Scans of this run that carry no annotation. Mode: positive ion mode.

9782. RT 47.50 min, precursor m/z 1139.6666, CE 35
879.625, 1
914.530, 2
1010.575, 4
1053.592, 3
1081.542, 100
1082.573, 3
1111.555, 3
1121.501, 37
1122.635, 1

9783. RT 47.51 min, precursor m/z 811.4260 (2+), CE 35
666.406, 15
680.370, 54
723.091, 12
728.000, 4
736.292, 12
737.012, 100
788.461, 17
789.483, 3
793.609, 8
794.516, 3
801.834, 3
1065.327, 3
1066.395, 8
1164.603, 9
1165.479, 17
1166.607, 3
1221.419, 3
1222.441, 7

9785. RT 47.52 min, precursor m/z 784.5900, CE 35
335.125, 6
502.327, 100
504.428, 41
520.475, 31
522.282, 17
596.469, 8
599.385, 13
613.992, 11
643.622, 14
672.628, 5
725.289, 4
741.630, 8
764.315, 8
766.400, 22

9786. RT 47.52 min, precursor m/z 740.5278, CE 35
599.416, 100

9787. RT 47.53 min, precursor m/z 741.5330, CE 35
599.506, 11
600.423, 100

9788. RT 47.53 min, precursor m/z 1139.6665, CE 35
879.515, 1
914.436, 1
1010.430, 4
1053.494, 3
1081.558, 100
1082.662, 3
1111.456, 3
1121.534, 38
1122.593, 1

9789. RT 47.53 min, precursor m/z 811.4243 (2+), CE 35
666.377, 15
679.772, 9
680.462, 49
722.823, 13
723.528, 5
728.354, 4
736.762, 100
737.488, 27
788.505, 26
793.574, 9
995.487, 5
1066.394, 7
1067.365, 4
1164.483, 6
1165.509, 19
1166.448, 6
1222.462, 7
1223.582, 4

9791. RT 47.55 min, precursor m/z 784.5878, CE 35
430.427, 9
459.060, 8
502.441, 79
504.373, 100
505.194, 12
515.288, 5
520.409, 69
522.208, 52
529.598, 5
548.507, 29
553.601, 49
554.619, 37
601.542, 24
643.470, 14
741.063, 9
766.663, 5

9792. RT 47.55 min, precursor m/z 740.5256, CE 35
599.389, 100

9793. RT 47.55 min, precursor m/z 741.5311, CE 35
599.679, 21
600.461, 100

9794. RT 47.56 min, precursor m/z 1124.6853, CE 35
863.433, 2
864.508, 2
898.490, 1
899.610, 1
949.595, 1
994.606, 5
995.604, 7
1037.665, 2
1038.639, 5
1062.608, 2
1065.559, 62
1066.574, 100
1067.714, 3
1095.494, 2
1096.630, 5
1105.704, 16
1106.638, 24

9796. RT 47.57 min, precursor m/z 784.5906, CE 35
347.165, 14
502.411, 100
503.398, 4
504.481, 56
520.367, 14
522.205, 5
601.644, 3
643.062, 11
657.842, 4
766.341, 3

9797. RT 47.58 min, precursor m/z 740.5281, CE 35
599.383, 100

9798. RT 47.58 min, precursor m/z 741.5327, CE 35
599.389, 26
600.404, 100

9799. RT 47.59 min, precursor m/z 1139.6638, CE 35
879.377, 1
1010.454, 4
1053.666, 3
1081.573, 100
1082.592, 4
1111.605, 2
1121.542, 40
1122.515, 2

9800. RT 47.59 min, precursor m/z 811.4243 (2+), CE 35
666.255, 14
666.952, 6
680.261, 52
681.103, 20
722.848, 13
727.752, 5
728.527, 6
736.788, 100
737.492, 41
788.457, 22
793.213, 5
794.028, 9
802.097, 5
1066.476, 9
1164.507, 9
1165.526, 15
1166.516, 4
1222.578, 10

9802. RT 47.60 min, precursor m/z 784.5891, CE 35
461.219, 14
485.099, 13
502.715, 4
503.528, 100
504.466, 90
520.259, 70
522.074, 39
546.565, 26
558.459, 4
599.094, 4
601.334, 27
620.554, 11
642.762, 6
643.362, 12
672.532, 11
753.568, 17
769.734, 78

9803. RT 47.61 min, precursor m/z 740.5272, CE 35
599.437, 100

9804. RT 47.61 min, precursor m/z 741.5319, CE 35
599.407, 29
600.429, 100

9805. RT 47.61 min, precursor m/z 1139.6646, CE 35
914.426, 1
1010.617, 4
1053.452, 3
1077.676, 1
1081.520, 100
1082.626, 3
1111.518, 3
1121.558, 39
1122.611, 1

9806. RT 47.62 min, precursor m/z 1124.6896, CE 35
863.554, 2
864.607, 2
898.693, 1
899.492, 1
949.647, 1
967.684, 1
994.570, 4
995.599, 7
1037.808, 2
1038.661, 3
1062.723, 2
1065.563, 40
1066.565, 100
1067.583, 3
1095.529, 2
1096.577, 3
1105.755, 11
1106.648, 23

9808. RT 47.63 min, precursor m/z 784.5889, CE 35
248.909, 4
334.795, 4
387.293, 7
443.198, 3
492.448, 3
502.446, 89
504.443, 100
520.442, 65
521.772, 8
553.774, 12
643.397, 11
669.868, 11
671.202, 6
721.440, 5
738.058, 12
747.719, 17
762.265, 16
766.594, 6

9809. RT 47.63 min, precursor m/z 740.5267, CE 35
599.423, 100

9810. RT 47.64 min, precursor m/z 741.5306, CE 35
600.383, 100

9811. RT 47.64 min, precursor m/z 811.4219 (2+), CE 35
666.213, 10
666.836, 4
680.269, 44
681.073, 9
722.986, 15
728.055, 6
736.444, 18
737.097, 100
788.300, 13
788.925, 10
793.622, 8
1066.447, 7
1164.497, 8
1165.483, 15
1166.465, 6
1221.560, 3
1222.540, 6
1223.619, 3

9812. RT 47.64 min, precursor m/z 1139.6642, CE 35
914.501, 2
1010.491, 4
1053.463, 3
1081.537, 100
1082.535, 4
1111.566, 3
1121.613, 42
1122.576, 2

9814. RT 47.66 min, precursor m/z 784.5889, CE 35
318.684, 18
365.220, 17
414.807, 53
428.254, 13
474.546, 17
483.875, 13
502.524, 22
520.338, 51
521.091, 11
522.378, 100
563.673, 49
601.658, 45
643.834, 13
763.814, 12
766.713, 11

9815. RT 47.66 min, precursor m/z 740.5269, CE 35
599.435, 100

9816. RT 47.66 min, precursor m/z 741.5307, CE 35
599.561, 46
600.459, 100

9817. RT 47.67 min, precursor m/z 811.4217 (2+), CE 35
666.374, 14
680.400, 44
723.099, 14
728.074, 6
736.933, 100
737.875, 3
788.295, 12
789.011, 7
793.590, 7
794.463, 3
995.487, 3
1065.385, 3
1066.449, 7
1164.615, 6
1165.521, 14
1166.557, 4
1222.534, 6
1223.609, 3

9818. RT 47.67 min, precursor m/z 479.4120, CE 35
270.166, 13
319.354, 26
339.165, 8
350.254, 12
389.678, 37
394.238, 8
398.862, 11
409.181, 10
420.480, 12
433.259, 13
438.093, 36
443.371, 28
448.393, 9
451.982, 9
455.420, 45
459.379, 87
461.157, 100
470.381, 11

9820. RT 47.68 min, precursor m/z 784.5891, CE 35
387.381, 6
502.596, 61
504.380, 100
520.070, 26
601.314, 52
654.361, 13
741.313, 36
747.546, 7
751.806, 57

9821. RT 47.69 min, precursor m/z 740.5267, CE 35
599.366, 100

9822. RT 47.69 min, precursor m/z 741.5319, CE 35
599.492, 23
600.438, 100

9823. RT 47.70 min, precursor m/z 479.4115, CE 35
243.901, 12
271.241, 12
283.264, 10
338.247, 17
350.970, 27
374.753, 10
382.863, 19
389.859, 100
398.959, 9
437.950, 48
443.355, 67
451.322, 15
455.320, 34
456.465, 16
459.212, 90
461.356, 38
462.128, 15
470.541, 27

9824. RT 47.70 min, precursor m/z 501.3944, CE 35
216.992, 2
319.280, 8
378.959, 2
397.081, 2
409.259, 1
443.951, 4
452.228, 3
479.478, 1
483.475, 100
484.436, 5
492.215, 3

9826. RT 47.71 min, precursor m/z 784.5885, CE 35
499.489, 9
502.363, 100
504.452, 54
520.214, 64
522.521, 38
601.477, 24
643.424, 19
671.324, 20
739.397, 3

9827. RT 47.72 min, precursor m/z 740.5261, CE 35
599.371, 100

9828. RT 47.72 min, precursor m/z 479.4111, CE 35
286.244, 4
334.276, 3
339.171, 5
360.154, 7
375.060, 4
382.464, 4
389.762, 51
419.233, 10
420.330, 6
421.449, 4
438.113, 22
443.371, 34
455.383, 8
459.222, 24
461.275, 100
463.336, 5
476.983, 7
477.800, 4

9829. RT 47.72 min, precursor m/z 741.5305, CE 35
599.587, 42
600.465, 100

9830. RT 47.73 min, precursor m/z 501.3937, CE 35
177.079, 2
315.233, 1
319.289, 5
379.815, 2
410.674, 4
411.738, 5
437.098, 6
443.374, 4
445.281, 3
456.115, 3
483.484, 100
484.434, 6

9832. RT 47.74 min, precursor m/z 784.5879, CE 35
387.439, 6
489.305, 3
502.428, 100
504.489, 52
520.292, 51
522.462, 19
528.343, 9
546.145, 6
601.624, 16
607.390, 8
618.620, 17
643.893, 3
671.489, 3
766.419, 71

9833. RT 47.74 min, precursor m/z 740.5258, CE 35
599.363, 100

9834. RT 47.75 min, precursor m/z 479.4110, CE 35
240.129, 8
338.239, 23
350.730, 7
353.397, 7
359.877, 9
367.769, 8
389.839, 49
412.047, 28
419.731, 8
422.903, 9
437.723, 26
438.336, 10
443.258, 52
455.198, 46
459.268, 56
461.354, 100
463.292, 9
469.777, 13

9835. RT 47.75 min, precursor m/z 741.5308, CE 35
599.632, 15
600.424, 100

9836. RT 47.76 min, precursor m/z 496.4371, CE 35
279.258, 4
283.162, 64
293.229, 5
297.107, 27
324.961, 6
328.214, 4
335.290, 10
375.051, 21
380.147, 9
394.321, 4
399.432, 4
433.315, 8
451.039, 7
458.424, 12
465.264, 28
478.533, 53
479.263, 100
487.386, 19

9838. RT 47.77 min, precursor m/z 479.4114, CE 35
297.123, 19
337.267, 14
375.062, 19
389.867, 37
397.749, 21
412.043, 19
433.687, 16
434.335, 15
438.000, 44
443.384, 29
451.288, 34
453.304, 17
455.070, 18
455.675, 36
459.328, 100
460.749, 90
461.361, 42
469.844, 36

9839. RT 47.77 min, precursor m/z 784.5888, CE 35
445.185, 11
502.456, 90
504.305, 100
520.422, 95
522.350, 57
535.753, 22
599.309, 20
601.486, 40
615.308, 29
643.876, 15
671.632, 42
766.497, 13

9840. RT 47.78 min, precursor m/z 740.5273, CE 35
599.404, 100

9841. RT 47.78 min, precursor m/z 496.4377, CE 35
176.975, 9
283.187, 98
293.302, 6
297.031, 34
311.179, 9
330.133, 5
355.805, 13
356.803, 17
373.036, 5
374.931, 21
410.039, 5
414.862, 17
420.039, 6
433.007, 8
465.184, 33
478.467, 35
479.136, 100
487.289, 11

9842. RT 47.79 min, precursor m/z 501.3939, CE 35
194.152, 4
338.378, 1
341.843, 1
342.949, 1
414.002, 1
483.438, 100
484.418, 7

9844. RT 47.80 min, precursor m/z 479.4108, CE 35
226.894, 8
240.048, 8
329.207, 14
351.220, 9
357.924, 10
375.232, 7
389.827, 19
420.313, 6
421.296, 9
422.173, 7
437.882, 23
443.169, 45
455.130, 33
459.170, 32
460.495, 9
461.157, 100
469.918, 7
476.955, 12

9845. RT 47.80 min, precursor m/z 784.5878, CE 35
339.699, 29
502.461, 49
504.521, 100
520.391, 51
522.223, 74
601.588, 51
681.529, 17
740.929, 36

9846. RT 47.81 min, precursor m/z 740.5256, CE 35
599.446, 100

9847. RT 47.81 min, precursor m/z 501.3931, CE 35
201.236, 2
245.039, 2
253.187, 4
262.053, 2
287.065, 3
320.355, 1
321.127, 4
386.979, 2
397.394, 1
431.177, 1
469.446, 3
483.358, 100
484.393, 7

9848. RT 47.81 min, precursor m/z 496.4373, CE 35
241.251, 10
270.890, 7
283.211, 61
293.239, 7
297.202, 22
321.934, 6
334.706, 6
394.358, 6
398.714, 6
414.747, 6
419.247, 6
426.920, 10
446.973, 6
449.800, 7
465.172, 18
466.341, 6
478.194, 63
479.143, 100

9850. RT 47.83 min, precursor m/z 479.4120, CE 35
319.206, 9
321.354, 10
324.829, 18
351.904, 10
398.768, 9
419.426, 10
425.513, 12
437.933, 31
438.922, 10
439.838, 16
443.174, 71
452.237, 9
453.432, 6
455.312, 12
459.372, 36
460.475, 27
461.192, 100
462.303, 6

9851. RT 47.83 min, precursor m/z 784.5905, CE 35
283.288, 9
355.135, 4
448.651, 6
502.448, 37
504.490, 100
520.584, 21
522.531, 18
523.725, 9
554.137, 17
559.412, 9
583.474, 31
601.684, 7
606.674, 13
643.546, 31
671.143, 26
683.261, 5
719.252, 4
766.685, 15

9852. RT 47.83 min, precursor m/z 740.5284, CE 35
599.422, 100

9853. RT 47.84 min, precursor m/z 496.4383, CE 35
283.177, 88
292.007, 5
297.061, 26
311.194, 10
319.310, 6
335.391, 5
356.761, 5
375.275, 12
376.226, 7
395.931, 11
413.991, 11
415.339, 9
420.296, 5
450.338, 5
465.187, 12
475.024, 6
478.344, 46
479.206, 100

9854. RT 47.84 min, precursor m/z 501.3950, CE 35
194.204, 6
259.299, 2
300.783, 3
317.098, 2
319.299, 9
321.023, 4
341.314, 4
372.108, 3
373.029, 2
381.232, 2
385.349, 1
426.367, 1
443.422, 2
483.374, 100
484.504, 8
492.061, 4

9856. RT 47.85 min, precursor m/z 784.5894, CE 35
502.614, 65
504.481, 62
520.315, 100
522.239, 7
575.546, 12
601.649, 21
626.312, 12
643.491, 48
685.572, 8
720.412, 12

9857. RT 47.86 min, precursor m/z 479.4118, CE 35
259.302, 4
338.320, 13
339.099, 8
340.051, 5
353.082, 6
374.746, 9
389.825, 10
398.926, 20
407.402, 4
415.220, 6
420.494, 10
438.049, 11
443.392, 42
455.387, 13
458.190, 6
459.417, 28
461.016, 100
461.697, 5

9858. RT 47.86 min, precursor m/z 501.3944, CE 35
319.120, 2
381.039, 1
397.480, 1
411.687, 4
476.263, 1
483.484, 100
484.411, 12

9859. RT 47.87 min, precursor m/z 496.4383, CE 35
184.135, 4
283.250, 81
297.191, 18
300.223, 6
320.229, 7
333.182, 5
335.229, 4
375.182, 5
376.292, 14
381.256, 4
419.315, 7
421.224, 5
440.436, 11
461.181, 10
465.026, 14
478.574, 65
479.191, 100
487.245, 36

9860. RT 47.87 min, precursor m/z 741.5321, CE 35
599.477, 14
600.475, 100

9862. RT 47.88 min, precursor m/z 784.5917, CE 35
438.421, 9
484.204, 7
499.309, 14
500.585, 5
502.433, 11
504.451, 82
520.248, 100
522.388, 19
530.173, 15
556.733, 5
601.598, 23
612.736, 14
638.160, 14
646.674, 32

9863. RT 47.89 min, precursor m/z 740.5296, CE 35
599.365, 100

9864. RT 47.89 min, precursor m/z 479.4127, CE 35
183.068, 9
246.913, 7
303.324, 9
351.273, 13
355.828, 10
360.108, 15
375.276, 6
389.851, 67
398.753, 12
420.326, 8
434.110, 8
438.097, 32
439.341, 6
443.380, 39
455.360, 18
459.343, 37
461.129, 100
470.696, 10

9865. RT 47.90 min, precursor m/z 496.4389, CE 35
191.080, 3
235.063, 3
283.189, 100
297.303, 25
311.318, 4
356.346, 5
362.440, 4
394.822, 3
399.806, 6
406.090, 6
406.985, 5
415.939, 3
424.316, 3
465.056, 14
467.958, 6
474.168, 3
478.570, 62
479.246, 79

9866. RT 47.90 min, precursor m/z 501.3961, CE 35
179.110, 2
279.303, 1
309.323, 2
319.347, 4
324.299, 2
336.923, 2
379.260, 1
381.124, 2
408.885, 2
441.517, 3
443.325, 4
444.288, 3
445.507, 2
457.276, 2
459.512, 1
465.231, 1
483.382, 100
484.252, 22

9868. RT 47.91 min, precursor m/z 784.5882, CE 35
367.399, 8
502.148, 89
504.206, 100
520.503, 62
522.458, 13
601.223, 23
624.048, 11
655.620, 10
671.241, 21
674.416, 14
723.555, 8
739.141, 7
757.054, 12

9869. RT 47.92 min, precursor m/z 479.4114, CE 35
284.237, 12
319.386, 22
350.715, 30
375.381, 25
389.723, 77
407.325, 13
409.283, 23
411.466, 16
435.212, 10
438.014, 59
438.978, 15
453.478, 31
455.293, 18
456.997, 12
459.290, 100
460.240, 44
461.137, 65
477.379, 11

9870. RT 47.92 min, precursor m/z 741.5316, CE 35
599.592, 15
600.453, 100

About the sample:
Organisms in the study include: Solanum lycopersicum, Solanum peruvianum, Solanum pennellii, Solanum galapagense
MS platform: LTQ-FT (Thermo Fisher Scientific)
This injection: cultivar: LA1408; tissue: fruit; organism: Solanum galapagense
Study: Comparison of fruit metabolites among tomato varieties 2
